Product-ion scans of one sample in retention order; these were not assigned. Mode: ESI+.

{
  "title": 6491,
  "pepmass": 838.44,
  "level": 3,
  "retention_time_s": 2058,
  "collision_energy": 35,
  "mass": [551.4385,794.4432,802.4828,803.4740,820.4969,821.5038],
  "int": [6,3,14,7,100,39]
}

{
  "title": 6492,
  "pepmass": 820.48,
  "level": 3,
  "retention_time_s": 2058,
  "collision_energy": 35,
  "mass": [437.4067,454.2723,537.3230,551.4253,616.4288,620.4012,623.5655,634.4180,636.1721,638.6042,703.3509,774.3920,775.3386,776.4981,784.5108,785.4260,792.5190,802.4316,803.5126],
  "int": [6,5,4,10,6,5,4,18,5,4,15,6,6,7,7,14,7,100,41]
}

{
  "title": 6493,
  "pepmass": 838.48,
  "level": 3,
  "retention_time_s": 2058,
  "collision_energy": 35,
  "mass": [437.0201,551.3690,638.4867,792.3279,802.5478,803.4416,810.5864,820.4682,821.4669],
  "int": [4,6,3,4,15,7,6,100,39]
}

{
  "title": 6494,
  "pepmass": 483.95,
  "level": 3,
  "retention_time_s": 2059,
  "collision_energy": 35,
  "mass": [147.2040,184.8764,270.1842,297.4786,391.7456,396.7653,399.2032,410.7594,411.3598,419.3817,424.7257,427.0104,430.8991,438.9298,440.3691,443.2722,444.3793,461.9677,466.4560,474.7120,475.5963],
  "int": [16,12,11,11,13,46,6,84,23,23,15,6,8,6,9,100,24,15,35,13,80]
}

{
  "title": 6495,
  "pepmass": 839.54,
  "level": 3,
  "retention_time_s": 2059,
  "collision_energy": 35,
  "mass": [512.3301,530.5125,537.4279,564.5344,589.4958,596.3018,606.4161,608.5832,609.3425,624.4577,625.5674,626.5473,627.4335,629.4770,643.4030,691.4805,697.5543,708.5533,724.8547,726.4732,740.5445,742.5510,752.5187,763.6119,786.6207,794.7615,803.6141,804.5928,811.4774,821.5330,822.4852],
  "int": [3,4,23,3,10,5,24,4,7,97,5,4,13,4,56,3,3,6,4,12,8,5,3,5,24,3,10,6,37,100,32]
}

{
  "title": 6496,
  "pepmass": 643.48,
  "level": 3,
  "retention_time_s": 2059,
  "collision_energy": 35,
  "mass": [303.3008,393.2049,410.3537,428.3235,495.3594,497.2086,512.4338,515.2128,544.3652,556.2036,564.2188,590.2502,597.7803,598.4872,607.5692,608.3601,615.4518,625.4439,626.4382],
  "int": [6,12,12,31,3,3,8,7,12,4,3,10,4,8,10,10,17,100,18]
}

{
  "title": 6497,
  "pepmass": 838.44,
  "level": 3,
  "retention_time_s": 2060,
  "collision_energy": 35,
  "mass": [437.3466,551.4553,794.5311,802.3662,803.4580,820.4904,821.5347],
  "int": [5,7,4,19,10,100,41]
}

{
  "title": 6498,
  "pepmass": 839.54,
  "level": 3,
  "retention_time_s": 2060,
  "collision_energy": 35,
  "mass": [324.2196,438.4086,777.1686,803.3557,804.5018,811.5576,821.4680,822.5108],
  "int": [3,5,3,14,8,6,100,34]
}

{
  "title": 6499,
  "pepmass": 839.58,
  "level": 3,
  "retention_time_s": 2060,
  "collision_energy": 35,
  "mass": [323.1995,394.2414,396.2366,409.3287,431.3848,497.3168,511.2714,530.4755,537.3475,589.4395,606.4955,607.4922,609.3826,624.4493,625.3775,627.4120,643.4250,708.7407,726.4831,740.5287,780.5269,786.4151,803.6531,804.5859,811.5930,821.4698,822.6003],
  "int": [3,3,4,3,4,5,5,9,30,10,16,3,11,99,9,18,47,4,12,4,8,21,11,12,35,100,22]
}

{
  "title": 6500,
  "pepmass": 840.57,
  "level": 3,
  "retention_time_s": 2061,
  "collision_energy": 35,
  "mass": [310.4326,413.3464,530.5187,531.5128,537.4180,538.4241,589.6334,590.4335,606.4963,607.4890,622.0433,622.8342,624.4190,625.4792,626.4092,627.4510,628.5582,643.4630,644.4558,697.5601,727.2031,741.4424,763.5756,768.8431,770.5945,781.4363,787.4210,803.5008,804.5577,805.5266,810.7936,811.6797,812.7001,821.6209,822.5632,823.4907],
  "int": [5,4,5,5,35,36,5,7,16,23,7,4,61,68,9,21,13,38,20,5,11,8,6,5,5,7,10,5,10,6,6,16,28,66,100,18]
}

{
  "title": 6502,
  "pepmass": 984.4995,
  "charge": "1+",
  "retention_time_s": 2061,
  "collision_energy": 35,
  "mass": [437.4360,524.4178,551.3733,638.5062,703.3990,721.3802,739.5115,800.4279,802.3821,803.4928,820.4978,821.4736,838.4929,949.5051,966.5387,967.5292],
  "int": [3,6,3,5,4,5,8,11,8,8,50,19,100,3,13,11]
}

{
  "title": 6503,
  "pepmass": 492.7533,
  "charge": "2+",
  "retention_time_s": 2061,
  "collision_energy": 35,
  "mass": [146.9319,419.7682,439.0105,448.1592,461.2313,483.9030,524.4074,638.4779,739.4043,781.5933,820.4955,838.4726],
  "int": [4,3,8,5,11,19,14,8,5,3,5,100]
}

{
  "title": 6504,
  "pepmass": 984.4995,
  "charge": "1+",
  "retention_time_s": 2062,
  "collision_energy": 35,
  "mass": [437.2768,524.3771,551.4756,638.4402,654.4584,704.4117,721.4096,722.3896,739.4124,740.4557,800.4625,801.5275,802.4399,803.4258,810.4409,820.4838,821.4669,822.5559,838.4775,839.4852,949.4608,966.5227,967.5161,968.5913],
  "int": [3,7,3,4,3,4,6,5,9,3,10,5,7,8,3,46,34,8,100,40,3,12,17,6]
}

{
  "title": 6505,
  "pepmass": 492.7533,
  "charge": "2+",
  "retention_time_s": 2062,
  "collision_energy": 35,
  "mass": [146.9277,448.1604,461.2004,483.9988,524.3294,638.3447,739.4155,820.5286,821.5439,838.4424,839.5051],
  "int": [5,5,13,26,14,6,5,6,4,100,25]
}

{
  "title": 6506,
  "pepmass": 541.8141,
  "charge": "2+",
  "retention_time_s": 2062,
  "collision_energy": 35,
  "mass": [244.1193,245.2226,440.3080,441.3492,469.0745,530.4181,533.0507,643.4287,644.4518,839.5266,840.5740,841.6446,867.6194,868.6673],
  "int": [33,4,18,4,4,4,12,29,11,100,47,11,7,4]
}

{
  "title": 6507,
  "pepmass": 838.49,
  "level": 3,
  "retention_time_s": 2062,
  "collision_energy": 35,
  "mass": [437.3613,551.4296,794.5023,802.3901,803.4427,820.4802,821.5011],
  "int": [4,7,4,12,7,100,34]
}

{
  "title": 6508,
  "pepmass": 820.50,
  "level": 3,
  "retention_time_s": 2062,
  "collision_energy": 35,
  "mass": [341.2844,409.4523,437.2753,454.3298,524.4916,551.4054,616.5031,618.5224,620.5510,634.4507,636.5140,638.1492,703.3913,721.5182,759.1588,776.6987,784.6949,785.4257,792.5472,802.4686,803.5258],
  "int": [4,4,6,6,5,9,4,3,5,18,6,6,10,5,5,11,5,14,9,100,45]
}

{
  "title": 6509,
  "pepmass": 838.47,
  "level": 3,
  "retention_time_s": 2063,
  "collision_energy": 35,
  "mass": [437.2949,551.4155,794.5969,802.3836,803.4617,810.5740,820.4512,821.4225],
  "int": [5,6,4,15,9,4,100,42]
}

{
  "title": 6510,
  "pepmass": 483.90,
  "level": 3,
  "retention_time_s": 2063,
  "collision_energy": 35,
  "mass": [146.9991,157.1538,184.6686,216.1170,297.3010,382.4384,383.5582,392.0370,396.7945,397.8712,411.2629,419.7847,430.1903,431.1461,438.7855,439.4586,443.1642,443.9383,466.8004,469.9230,475.3449],
  "int": [19,11,6,6,9,10,13,23,72,21,36,29,7,35,36,20,89,4,5,8,100]
}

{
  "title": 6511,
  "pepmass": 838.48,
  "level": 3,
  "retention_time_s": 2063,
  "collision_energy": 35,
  "mass": [437.3364,551.4440,638.3808,802.4321,803.5426,810.5521,820.5080,821.5302],
  "int": [4,4,3,19,7,4,100,42]
}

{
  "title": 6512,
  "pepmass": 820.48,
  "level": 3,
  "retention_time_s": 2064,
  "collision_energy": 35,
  "mass": [393.1907,409.4576,437.2482,506.3454,537.4908,551.5220,591.5972,593.3646,608.5217,616.3372,618.5480,620.0898,620.7835,634.3070,636.5065,638.4471,654.5017,686.4930,703.3905,723.6813,758.7572,766.6052,774.5343,775.6024,776.6395,784.4476,785.4734,792.5495,802.4600,803.4951],
  "int": [4,3,6,9,4,11,3,7,3,4,4,6,5,19,7,7,3,3,21,3,4,3,4,3,8,8,14,6,100,50]
}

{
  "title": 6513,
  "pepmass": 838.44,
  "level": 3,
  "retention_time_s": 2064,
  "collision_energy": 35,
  "mass": [437.4258,551.4916,620.3957,794.0060,802.3862,803.5040,810.5835,820.4840,821.4701],
  "int": [4,4,3,3,12,6,4,100,40]
}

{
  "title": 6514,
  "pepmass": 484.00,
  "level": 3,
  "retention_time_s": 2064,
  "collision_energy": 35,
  "mass": [146.9972,157.2589,269.2551,313.3831,329.4376,365.1136,393.3661,397.0423,410.5340,411.3391,425.2107,430.7741,438.8242,440.2523,443.3501,444.4910,467.0597,474.8246],
  "int": [45,20,23,19,6,8,4,11,23,12,40,53,19,54,100,27,38,36]
}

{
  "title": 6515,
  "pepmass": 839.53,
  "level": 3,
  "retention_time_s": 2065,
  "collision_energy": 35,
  "mass": [412.4147,493.3723,511.3845,530.4313,537.5073,589.3090,606.4696,607.2809,609.5551,611.4172,624.4370,625.5051,627.4797,629.3680,643.4979,708.5172,722.6160,726.0549,726.6757,740.5938,742.5742,786.4797,793.5649,803.5492,804.5386,811.6517,821.5460,822.5767],
  "int": [3,3,3,6,37,10,18,5,7,3,86,11,20,5,36,5,5,4,15,9,10,18,3,8,9,38,100,22]
}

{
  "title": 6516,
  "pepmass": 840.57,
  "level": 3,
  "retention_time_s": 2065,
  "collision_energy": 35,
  "mass": [428.3202,530.5179,537.3956,538.5222,590.2504,596.6055,606.4225,607.4372,610.4539,624.5900,625.4754,626.5320,627.6080,628.5787,643.4407,644.6039,708.5826,726.6329,727.5283,740.5448,741.7330,742.5878,743.5643,753.7249,763.6703,786.6321,787.5995,803.5172,804.5262,805.5415,810.8051,812.0214,812.7667,821.7173,822.5262,823.4823],
  "int": [5,15,34,20,7,5,13,18,6,41,57,22,10,20,41,36,5,15,13,8,7,6,7,9,5,17,12,5,16,15,8,24,22,58,100,34]
}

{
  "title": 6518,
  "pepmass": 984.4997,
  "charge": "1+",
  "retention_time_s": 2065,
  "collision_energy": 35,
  "mass": [437.3435,524.3284,636.3752,638.4020,653.4586,654.5099,703.3400,704.4058,721.3459,739.3750,800.4327,802.4080,803.3811,820.4915,821.5117,838.4692,949.4744,966.4862,967.4996],
  "int": [5,6,3,5,4,4,3,3,6,8,9,9,5,49,19,100,3,14,12]
}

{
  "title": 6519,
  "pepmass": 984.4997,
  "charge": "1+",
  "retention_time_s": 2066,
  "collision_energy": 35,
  "mass": [437.3088,524.3007,638.4539,654.2704,703.4005,704.4735,721.3590,722.4266,739.3379,740.4813,800.4266,801.4771,802.4614,803.4772,820.4885,821.4911,822.5671,838.4727,839.5709,949.4741,966.5371,967.5068,968.5730],
  "int": [3,8,6,6,3,4,6,5,10,3,9,5,8,9,43,40,10,100,48,3,16,21,5]
}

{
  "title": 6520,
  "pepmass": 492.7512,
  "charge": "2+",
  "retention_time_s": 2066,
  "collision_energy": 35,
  "mass": [147.0237,382.3549,419.7174,433.8609,434.6432,439.0685,439.9987,448.0476,448.9234,451.4256,457.0326,461.2035,483.7975,524.3660,538.3957,638.4384,653.4078,654.5335,739.2916,781.5288,782.5468,820.4011,838.5433],
  "int": [4,5,4,13,4,75,4,73,4,7,5,14,43,14,3,6,14,5,4,33,18,7,100]
}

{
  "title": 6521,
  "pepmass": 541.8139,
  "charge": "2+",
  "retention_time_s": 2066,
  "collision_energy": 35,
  "mass": [244.1131,245.2410,440.2821,441.2924,469.0051,530.3893,533.1265,643.4036,644.4566,839.5513,840.5821,841.5005,867.5574,868.6440],
  "int": [34,4,17,4,4,5,13,33,13,100,57,13,8,4]
}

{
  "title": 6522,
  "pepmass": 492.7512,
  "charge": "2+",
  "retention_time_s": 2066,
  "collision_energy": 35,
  "mass": [147.0024,382.5134,411.1436,434.0537,439.0569,439.9584,447.8633,448.4951,461.2654,469.5855,483.7094,484.4116,524.3129,638.3083,653.3684,654.5468,739.5938,781.4916,782.5294,783.6990,820.5085,821.3448,838.4619,839.5691],
  "int": [4,6,4,15,65,6,39,26,13,5,34,15,19,6,9,3,4,28,14,4,4,4,100,25]
}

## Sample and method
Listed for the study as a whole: food metagenome, blank sample
Instrument: LTQ-FT (Thermo Fisher Scientific)
Sample: organism: food metagenome; food: Yogurt
Dataset: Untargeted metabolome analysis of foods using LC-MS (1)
